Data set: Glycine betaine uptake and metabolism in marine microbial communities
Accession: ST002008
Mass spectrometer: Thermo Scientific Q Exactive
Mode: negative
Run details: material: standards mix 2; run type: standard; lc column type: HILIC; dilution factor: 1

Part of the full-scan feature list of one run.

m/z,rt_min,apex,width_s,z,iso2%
61.036,5.72,2.6e5,15,-,-
213.073,5.72,1.6e5,67,-,-
63.999,5.72,1.5e5,19,-,-
227.202,5.72,1.5e5,58,-,-
339.905,5.73,5.2e5,117,-,-
60.978,5.73,1.9e5,5,-,-
164.035,5.73,1.9e5,10,-,-
107.043,5.75,5.2e5,10,-,-
228.932,5.75,2.5e5,18,-,-
228.036,5.75,2.1e5,35,-,-
95.024,5.75,2.0e5,19,-,-
96.008,5.75,1.5e5,31,-,-
61.027,5.77,3.4e5,56,-,-
138.019,5.77,1.3e5,19,-,-
60.967,5.78,4.7e5,18,-,-
120.056,5.80,6.7e5,9,-,-
92.024,5.80,6.5e5,6,-,-
123.055,5.80,6.0e5,8,-,-
105.045,5.80,5.8e5,9,-,-
148.051,5.80,5.7e5,8,-,-
130.040,5.80,5.2e5,7,-,-
133.051,5.80,5.0e5,8,-,-
186.078,5.80,4.8e5,9,-,-
171.067,5.80,4.8e5,7,-,-
82.029,5.80,4.3e5,11,-,-
150.066,5.80,4.1e5,10,-,-
131.035,5.80,3.9e5,10,-,-
110.035,5.80,3.8e5,9,-,-
134.035,5.80,3.7e5,17,-,-
157.051,5.80,3.6e5,5,-,-
118.040,5.80,3.0e5,12,-,-
124.051,5.80,3.0e5,18,-,-
189.078,5.80,2.5e5,10,-,-
60.973,5.80,2.1e5,35,-,-
61.009,5.80,2.0e5,13,-,-
327.045,5.80,1.7e5,23,-,-
76.969,5.80,1.4e5,11,-,-
60.869,5.84,6.9e5,5,-,-
281.249,5.84,1.5e5,12,-,-
324.987,5.86,1.8e5,20,-,-
